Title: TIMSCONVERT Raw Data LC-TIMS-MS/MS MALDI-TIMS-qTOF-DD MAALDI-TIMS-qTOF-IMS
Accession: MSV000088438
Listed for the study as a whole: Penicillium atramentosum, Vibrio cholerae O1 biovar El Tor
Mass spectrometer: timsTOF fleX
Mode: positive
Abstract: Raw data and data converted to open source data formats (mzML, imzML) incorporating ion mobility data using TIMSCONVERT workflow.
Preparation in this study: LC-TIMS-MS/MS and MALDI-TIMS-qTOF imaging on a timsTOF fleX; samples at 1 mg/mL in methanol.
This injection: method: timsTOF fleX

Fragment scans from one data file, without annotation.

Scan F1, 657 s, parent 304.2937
m/z, RelativeIntensity
107.0689, 209
212.2356, 94
212.2402, 178
258.2560, 303
287.2808, 108
304.2952, 360
304.2979, 999

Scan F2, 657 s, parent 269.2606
m/z, RelativeIntensity
100.1135, 129
100.1151, 140
102.1381, 223
114.1295, 131
114.1312, 81
128.1512, 94
184.2065, 69
186.1915, 104
186.2174, 148
186.2238, 999
186.2260, 809
186.2281, 150
226.2591, 115
228.2316, 150
269.2576, 104
269.2602, 52
269.2628, 150

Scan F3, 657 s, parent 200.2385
m/z, RelativeIntensity
114.1295, 23
116.1457, 56
116.1474, 57
117.1475, 26
200.2386, 722
200.2408, 999

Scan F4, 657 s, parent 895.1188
m/z, RelativeIntensity
101.0613, 283
101.0963, 879
101.1074, 280
103.0729, 582
103.0745, 260
103.0793, 254
117.0911, 254
133.0888, 449
145.1226, 260
145.1245, 999
149.1170, 231
161.1146, 335
189.1508, 238
213.1044, 280
883.3003, 293
892.6429, 316
893.1388, 329
893.1482, 293

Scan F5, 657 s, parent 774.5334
m/z, RelativeIntensity
101.0979, 999
103.0761, 581
103.0777, 316
117.0569, 337
133.0870, 668
133.0888, 832
133.0907, 496
145.1264, 592
161.1206, 470
189.1486, 493
189.1508, 313
191.1206, 321
191.1316, 305
277.2087, 412
379.2726, 464
395.2686, 297
772.2137, 344
774.5341, 668

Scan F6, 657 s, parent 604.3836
m/z, RelativeIntensity
101.0963, 275
101.0979, 574
121.0658, 392
131.1073, 268
133.0870, 598
163.0802, 608
177.1274, 296
177.1295, 629
177.1316, 999
207.1033, 361
263.1651, 762
263.1677, 987
531.3030, 410
604.3753, 600
604.3792, 572
604.3831, 579
604.3870, 439
604.3909, 816

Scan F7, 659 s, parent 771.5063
m/z, RelativeIntensity
100.1167, 386
129.0957, 378
134.0934, 407
155.0745, 288
432.1752, 275
597.3679, 288
625.3462, 284
649.3660, 292
680.3971, 999
680.4012, 452
680.4053, 510
692.4326, 321
693.4393, 423
693.4434, 280
769.4847, 703
769.4891, 465
769.4979, 432
771.5025, 777

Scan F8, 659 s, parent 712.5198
m/z, RelativeIntensity
137.0613, 348
160.1152, 316
171.1406, 999
171.1427, 335
199.1711, 399
402.1980, 335
454.1394, 289
580.3461, 289
581.3745, 344
592.3498, 440
613.3593, 330
623.3364, 312
678.3788, 289
710.4330, 293
712.5110, 623
712.5152, 651
712.5194, 518
712.5237, 316

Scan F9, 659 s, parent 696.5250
m/z, RelativeIntensity
111.1176, 43
123.1193, 39
133.0870, 44
133.0888, 72
177.1147, 47
265.1659, 27
309.2745, 30
309.2801, 83
309.2829, 218
309.2856, 41
679.4988, 164
679.5029, 37
679.5112, 49
680.5002, 32
680.5084, 29
696.5262, 586
696.5304, 999
696.5345, 135

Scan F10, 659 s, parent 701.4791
m/z, RelativeIntensity
153.0952, 26
419.2283, 23
519.2968, 33
569.3322, 57
569.3360, 22
611.3376, 33
611.3454, 70
611.3493, 52
612.3578, 23
625.3976, 33
627.4067, 23
653.3911, 27
654.4013, 34
687.4433, 20
699.5364, 45
701.4771, 148
701.4813, 815
701.4855, 999

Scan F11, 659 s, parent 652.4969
m/z, RelativeIntensity
133.0870, 45
133.0888, 26
309.2773, 54
309.2801, 222
309.2829, 390
310.2814, 32
310.2869, 59
635.4677, 70
635.4717, 73
635.4757, 180
635.4797, 95
635.4836, 57
636.4720, 33
636.4760, 38
636.4800, 23
636.4839, 28
652.4987, 374
652.5027, 999

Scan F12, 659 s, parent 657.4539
m/z, RelativeIntensity
101.0597, 13
103.0761, 11
125.0998, 8
309.2801, 10
329.3091, 9
409.2260, 8
448.2451, 8
466.2447, 9
482.2811, 10
507.3708, 11
553.3456, 9
638.4869, 13
655.3759, 14
655.5094, 8
655.5215, 9
657.4529, 246
657.4569, 999
657.4610, 177

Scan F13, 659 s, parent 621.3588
m/z, RelativeIntensity
99.0821, 59
111.0077, 56
117.0928, 76
130.1591, 56
138.0678, 79
166.0989, 62
173.1352, 67
211.1251, 52
323.1839, 58
325.1642, 66
455.3424, 74
540.4520, 64
540.4556, 72
566.3009, 55
621.3535, 240
621.3574, 235
621.3613, 999
621.3652, 964

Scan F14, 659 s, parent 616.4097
m/z, RelativeIntensity
161.0624, 302
409.2260, 407
426.8207, 260
483.2881, 365
483.2915, 353
483.2985, 432
483.3054, 306
484.3030, 311
498.3135, 285
525.3099, 999
525.3135, 875
525.3461, 298
539.3615, 271
539.3651, 359
539.3688, 411
540.3601, 422
567.3582, 325
614.4360, 325

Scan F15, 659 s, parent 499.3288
m/z, RelativeIntensity
95.0499, 291
107.0493, 375
123.0824, 284
152.0471, 253
167.0698, 454
175.0409, 243
179.0358, 236
179.0379, 316
179.0401, 281
221.0482, 333
221.0505, 264
295.1171, 999
295.1252, 302
347.1991, 253
351.1826, 815
352.1843, 260
425.2550, 257
425.2583, 721

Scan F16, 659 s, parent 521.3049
m/z, RelativeIntensity
174.0596, 63
174.0951, 79
211.0976, 10
283.2134, 30
283.2586, 82
304.1849, 28
324.2615, 58
377.2687, 58
461.2694, 71
485.3712, 22
498.2218, 11
503.4132, 63
521.3046, 469
521.3082, 800
521.3118, 999

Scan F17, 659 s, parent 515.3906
m/z, RelativeIntensity
142.1171, 120
147.1226, 112
149.0688, 103
162.1030, 127
175.1120, 185
203.1066, 109
203.1088, 109
263.1318, 100
278.1910, 96
305.1752, 101
305.1779, 185
337.2047, 111
425.2550, 100
440.2746, 117
515.3862, 456
515.3898, 243
515.3934, 999
515.3970, 732

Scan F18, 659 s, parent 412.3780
m/z, RelativeIntensity
95.0853, 335
95.0869, 243
105.0703, 222
105.0736, 202
109.1012, 389
119.0866, 294
131.0874, 266
137.1335, 195
145.1016, 177
147.1302, 266
233.2315, 259
394.3706, 188
394.3737, 205
395.3535, 188
395.3660, 299
395.3692, 865
395.3723, 999
395.3755, 212

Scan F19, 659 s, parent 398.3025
m/z, RelativeIntensity
107.0281, 481
107.0330, 165
127.0338, 243
131.9627, 174
133.0888, 179
133.0907, 277
139.1114, 193
167.1822, 148
210.0382, 179
213.0883, 739
213.0906, 459
213.0929, 999
214.0883, 255
313.2502, 201
359.2209, 187
381.2756, 151
381.2787, 504
382.2822, 171

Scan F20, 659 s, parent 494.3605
m/z, RelativeIntensity
99.0805, 358
99.0821, 437
99.0837, 140
115.0769, 163
115.0786, 177
117.0911, 340
117.0928, 999
117.0945, 399
157.1219, 209
157.1239, 264
157.1259, 179
157.1278, 97
175.1329, 150
175.1350, 316
175.1371, 222
175.1392, 114
233.1760, 310
233.1784, 235

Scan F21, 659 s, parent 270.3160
m/z, RelativeIntensity
184.2108, 10
186.2238, 20
186.2260, 18
187.2258, 17
270.3166, 378
270.3192, 999

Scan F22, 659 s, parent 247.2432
m/z, RelativeIntensity
95.0838, 232
95.0869, 721
103.0537, 311
106.0754, 332
107.0853, 999
107.0869, 253
109.0682, 290
109.1045, 278
133.1034, 270
135.1165, 278
135.1183, 195
163.1488, 224
163.1529, 775
191.1818, 639
205.1996, 348
247.2402, 187
247.2426, 618
247.2451, 265

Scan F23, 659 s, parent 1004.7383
m/z, RelativeIntensity
99.0821, 999
100.0851, 49
101.0979, 70
102.0998, 20
115.0769, 107
117.0928, 157
157.1239, 587
158.1298, 43
175.1371, 41
215.1671, 58
1004.7477, 24

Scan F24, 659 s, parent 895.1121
m/z, RelativeIntensity
101.0979, 999
102.0998, 179
103.0745, 242
103.0777, 250
115.0752, 162
117.0945, 247
131.1109, 370
133.0834, 173
133.0907, 168
145.1245, 481
147.1053, 217
203.1651, 273
325.2097, 154
892.6476, 324
893.1388, 353
893.1482, 420
895.1140, 249
895.1234, 289

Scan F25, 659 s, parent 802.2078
m/z, RelativeIntensity
101.0613, 517
101.0788, 350
101.0994, 630
103.0761, 332
103.0777, 743
105.0720, 422
133.0888, 456
145.1245, 999
147.1015, 427
147.1034, 503
189.1486, 551
189.1508, 414
203.1674, 727
249.1746, 409
270.7143, 350
294.7100, 348
347.2550, 390
594.7444, 361

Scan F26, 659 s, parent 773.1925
m/z, RelativeIntensity
99.0805, 588
101.0979, 505
101.0994, 772
103.0761, 791
103.0777, 901
131.1127, 713
133.0870, 654
133.0888, 999
145.1226, 956
145.1245, 999
145.1264, 611
147.1015, 498
147.1034, 764
219.1586, 462
351.2419, 466
414.2732, 498
446.6940, 670
610.4276, 462

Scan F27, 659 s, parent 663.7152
m/z, RelativeIntensity
101.0613, 590
101.0979, 415
101.0994, 447
103.0777, 543
109.0781, 375
131.1073, 494
133.0888, 999
133.0907, 369
145.1245, 773
145.1264, 560
147.1034, 845
179.1183, 392
186.1268, 325
191.1337, 401
274.1808, 497
325.7172, 337
358.2511, 500
661.6736, 473

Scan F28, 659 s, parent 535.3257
m/z, RelativeIntensity
111.0793, 20
346.1663, 17
452.9917, 16
453.3382, 17
535.3246, 574
535.3283, 999
535.3320, 258

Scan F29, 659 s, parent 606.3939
m/z, RelativeIntensity
101.0963, 195
117.0911, 114
129.0939, 93
133.0852, 159
133.0870, 123
177.1105, 185
179.1162, 100
219.7977, 99
259.1710, 96
337.9248, 96
595.9089, 252
595.9166, 91
604.4142, 96
604.4181, 367
604.4219, 283
604.4258, 222
606.3972, 999
606.4011, 173

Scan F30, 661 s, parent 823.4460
m/z, RelativeIntensity
99.0444, 131
99.1199, 275
145.0655, 199
157.1001, 133
377.3332, 173
421.2789, 186
642.3220, 170
650.0386, 345
743.5502, 248
743.5631, 128
745.5682, 254
773.5449, 149
821.4778, 125
821.4868, 180
821.5367, 131
823.4401, 531
823.4492, 999
823.4537, 282

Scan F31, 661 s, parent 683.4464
m/z, RelativeIntensity
191.1294, 190
360.1439, 339
392.1863, 288
490.2855, 386
495.2562, 213
592.3383, 488
592.3421, 308
592.3498, 999
592.3536, 193
592.3575, 230
593.3579, 268
593.3618, 301
594.3630, 572
625.3976, 217
634.3966, 247
664.4488, 234
666.4258, 372
683.4550, 196

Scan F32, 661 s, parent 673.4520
m/z, RelativeIntensity
111.0460, 170
133.0888, 235
210.1046, 159
227.1299, 161
228.1361, 144
429.2564, 110
495.2597, 184
521.3046, 187
556.3197, 105
611.3727, 133
615.4432, 187
619.3461, 141
654.4821, 119
671.5309, 102
673.4446, 422
673.4487, 999
673.4528, 518
673.4611, 328

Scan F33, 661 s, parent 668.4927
m/z, RelativeIntensity
171.1386, 165
171.1406, 999
171.1427, 648
171.1448, 163
199.1600, 189
199.1689, 115
199.1711, 473
199.1733, 131
200.1804, 114
381.1892, 115
449.2695, 165
459.2590, 126
532.3198, 111
593.3579, 113
597.3216, 141
668.4917, 793
668.4958, 888
668.4999, 259

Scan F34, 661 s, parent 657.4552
m/z, RelativeIntensity
103.0761, 30
133.0888, 21
483.2985, 19
547.0849, 12
590.2248, 13
621.4874, 12
643.4158, 15
655.3840, 19
657.4529, 762
657.4569, 999
657.4610, 414

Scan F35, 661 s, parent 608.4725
m/z, RelativeIntensity
95.0853, 94
121.1023, 74
133.0888, 77
309.2773, 73
309.2801, 533
309.2829, 432
309.2856, 83
310.2841, 70
591.4271, 72
591.4424, 71
591.4463, 315
591.4501, 264
591.4540, 148
592.4459, 112
608.4692, 137
608.4731, 742
608.4770, 999
608.4808, 234

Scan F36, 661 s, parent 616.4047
m/z, RelativeIntensity
353.1606, 206
409.2196, 292
409.2228, 714
409.2260, 662
410.2272, 170
410.2336, 142
483.2881, 210
483.2915, 205
483.2950, 300
483.2985, 999
483.3019, 493
484.3065, 279
525.3063, 246
525.3099, 128
539.3577, 271
614.4321, 162
614.4360, 136
614.4399, 160

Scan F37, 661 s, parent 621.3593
m/z, RelativeIntensity
107.0869, 42
138.0678, 47
151.0743, 47
177.0916, 66
177.1126, 76
179.1056, 55
182.0595, 51
201.1295, 48
205.0842, 45
236.1001, 81
338.1776, 47
347.1785, 51
529.3306, 37
587.3911, 65
619.4366, 58
621.3574, 340
621.3613, 999
621.3652, 613

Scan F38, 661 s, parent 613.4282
m/z, RelativeIntensity
99.1183, 23
102.0918, 22
103.0761, 32
111.0810, 33
127.1229, 22
146.0951, 53
157.0922, 23
171.1055, 25
177.1631, 41
409.1877, 22
429.2335, 24
483.2950, 26
483.3019, 50
525.3099, 36
547.3215, 22
613.4258, 126
613.4297, 999
613.4337, 832

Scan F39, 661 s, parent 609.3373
m/z, RelativeIntensity
103.0761, 110
117.0928, 165
131.0711, 107
133.0888, 118
135.0852, 109
205.1521, 135
266.1962, 152
279.6980, 165
381.3003, 228
412.2782, 142
420.3777, 116
451.3318, 90
481.3168, 94
578.8624, 185
607.3860, 140
609.3348, 185
609.3387, 529
609.3427, 999

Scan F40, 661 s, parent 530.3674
m/z, RelativeIntensity
175.1120, 545
175.1141, 839
203.1066, 522
203.1088, 433
203.1111, 534
305.1779, 636
337.2018, 355
337.2047, 433
351.1797, 259
379.2449, 239
379.2511, 278
380.2550, 291
411.2745, 561
411.2777, 257
439.2672, 245
439.2705, 999
439.2738, 787
440.2746, 296

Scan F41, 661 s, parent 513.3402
m/z, RelativeIntensity
133.0670, 451
137.0965, 332
147.1207, 374
159.1229, 513
175.1162, 999
177.0916, 397
186.1009, 359
203.1111, 520
246.1456, 397
277.1429, 351
305.1752, 413
305.1779, 467
380.2519, 355
380.2550, 455
439.2738, 679
453.3214, 671
483.3714, 343
510.4437, 613

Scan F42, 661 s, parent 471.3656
m/z, RelativeIntensity
148.9742, 105
167.0964, 61
282.2887, 56
347.2609, 100
397.1748, 63
418.3455, 65
430.2490, 34
454.3583, 15
471.3599, 259
471.3633, 205
471.3668, 999
471.3702, 546

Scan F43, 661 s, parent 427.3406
m/z, RelativeIntensity
107.0869, 33
109.1029, 50
145.1035, 43
167.1107, 33
195.1041, 47
223.0969, 60
223.1017, 49
224.0988, 21
281.2515, 47
305.1973, 30
347.3051, 28
347.3169, 20
385.1828, 34
385.1921, 27
427.3367, 321
427.3399, 405
427.3432, 999
427.3465, 296

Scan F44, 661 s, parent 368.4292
m/z, RelativeIntensity
134.0220, 39
368.4261, 999
368.4291, 587
368.4321, 367

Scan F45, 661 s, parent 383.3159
m/z, RelativeIntensity
135.1183, 85
223.2480, 37
305.2332, 79
383.3118, 315
383.3149, 428
383.3180, 999
383.3211, 357

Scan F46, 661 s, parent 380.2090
m/z, RelativeIntensity
110.9744, 258
128.9844, 400
140.9984, 308
153.0249, 305
185.0117, 365
185.0160, 528
199.0262, 247
199.0306, 313
223.0993, 344
241.0795, 363
296.2039, 247
313.2026, 250
337.1728, 255
339.1808, 250
339.1838, 999
339.1867, 870
339.1896, 481
341.1744, 387

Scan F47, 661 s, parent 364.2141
m/z, RelativeIntensity
106.0657, 246
112.9743, 210
120.0906, 337
152.0646, 218
165.0720, 305
166.0806, 198
185.0784, 321
209.0614, 500
210.0886, 290
237.1332, 178
254.1003, 198
265.0964, 733
265.1016, 337
323.2180, 234
340.2236, 452
347.3375, 337
364.2099, 206
364.2189, 999

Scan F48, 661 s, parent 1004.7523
m/z, RelativeIntensity
99.0821, 999
100.0851, 39
101.0979, 149
115.0786, 117
117.0928, 130
157.1259, 469
158.1278, 40
175.1329, 27
215.1648, 22
1004.7527, 21

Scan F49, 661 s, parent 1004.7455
m/z, RelativeIntensity
99.0805, 450
99.0837, 532
100.0851, 53
100.0914, 56
101.0963, 218
115.0752, 139
117.0928, 388
118.1005, 59
157.1239, 999
158.1278, 192
160.1432, 63
175.1371, 153
215.1648, 119
215.1718, 63
216.1674, 57
245.1747, 55
1004.7327, 65
1004.7527, 127

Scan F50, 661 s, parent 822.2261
m/z, RelativeIntensity
101.0597, 999
101.0645, 304
109.0781, 351
131.0928, 344
133.0870, 719
133.0888, 766
145.1226, 917
145.1245, 999
145.1264, 609
147.1034, 337
161.1186, 412
278.7104, 408
437.3120, 326
569.3925, 333
719.8229, 347
811.8002, 330
820.5722, 616
822.2343, 322

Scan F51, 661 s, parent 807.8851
m/z, RelativeIntensity
101.0613, 347
101.0947, 313
101.0963, 419
101.0979, 758
101.0994, 175
103.0761, 740
129.0939, 462
131.1091, 392
133.0870, 468
133.0888, 681
145.1245, 749
145.1264, 192
145.1283, 237
146.1295, 187
189.1486, 168
807.8788, 185
807.8878, 369
807.8923, 999

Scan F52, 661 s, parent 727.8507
m/z, RelativeIntensity
101.0613, 299
101.0963, 335
103.0777, 999
117.0911, 323
119.0883, 282
129.0921, 309
131.1109, 409
133.0888, 424
145.1226, 649
145.1245, 605
147.1015, 659
189.1508, 375
278.7078, 301
343.7596, 294
383.7513, 301
723.8223, 372
727.8455, 326
727.8541, 619

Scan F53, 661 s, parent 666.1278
m/z, RelativeIntensity
101.0597, 414
101.0963, 834
101.0979, 492
101.0994, 422
133.0852, 722
145.1226, 730
145.1283, 739
147.1034, 632
266.1833, 450
285.7188, 450
363.2063, 490
648.9070, 383
660.7918, 425
664.4732, 450
666.1240, 383
666.1281, 473
666.1322, 999
666.1362, 459

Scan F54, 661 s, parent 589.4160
m/z, RelativeIntensity
103.0761, 805
131.1073, 760
133.0888, 999
147.1034, 910
147.1053, 810
179.1204, 649
186.1268, 539
216.1348, 466
233.1760, 461
242.1677, 605
250.1684, 611
274.1808, 588
287.1844, 483
300.2318, 527
307.2214, 666
314.1878, 533
383.7327, 649
466.3437, 605

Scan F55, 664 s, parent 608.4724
m/z, RelativeIntensity
109.1012, 169
121.1023, 110
133.0870, 137
133.0888, 202
309.2773, 181
309.2801, 999
309.2829, 395
528.1097, 112
591.4424, 165
591.4463, 518
591.4501, 351
591.4617, 124
592.4498, 113
608.4653, 226
608.4692, 493
608.4731, 841
608.4770, 580
608.4808, 509

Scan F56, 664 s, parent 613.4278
m/z, RelativeIntensity
102.0918, 25
108.0523, 18
111.0443, 12
131.1181, 21
147.0823, 15
173.1019, 14
237.1527, 10
415.2580, 11
425.3333, 10
469.3652, 6
483.3019, 6
525.3063, 21
527.2821, 12
595.4808, 16
597.4143, 12
613.4258, 205
613.4297, 999
613.4337, 380

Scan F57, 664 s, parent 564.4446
m/z, RelativeIntensity
95.0869, 138
107.0886, 77
125.1316, 75
133.0888, 68
291.2667, 72
309.2801, 882
309.2829, 999
310.2841, 68
310.2869, 74
547.4213, 549
547.4250, 299
547.4324, 84
548.4200, 77
548.4274, 76
564.4410, 114
564.4448, 256
564.4485, 385
564.4523, 574

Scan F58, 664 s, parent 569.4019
m/z, RelativeIntensity
141.0566, 11
147.0498, 10
201.0914, 13
285.2809, 13
309.2829, 8
335.2488, 9
423.2793, 13
433.2600, 12
523.4210, 7
534.5645, 9
551.4440, 10
553.4645, 8
569.4001, 131
569.4039, 999
569.4077, 944

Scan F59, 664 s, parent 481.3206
m/z, RelativeIntensity
117.0740, 507
161.1005, 985
267.1407, 434
281.1402, 767
281.1429, 999
285.2809, 463
309.1717, 174
400.1312, 304
440.1619, 304
442.2331, 825
464.4176, 680

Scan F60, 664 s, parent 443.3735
m/z, RelativeIntensity
97.1022, 500
119.0848, 362
128.1530, 322
133.0670, 334
133.1016, 310
161.1346, 306
164.1171, 350
295.2202, 403
295.2256, 705
295.2284, 633
295.2311, 693
295.2338, 894
295.2365, 572
301.1800, 302
316.1938, 685
325.2468, 467
367.2895, 322
369.3001, 999
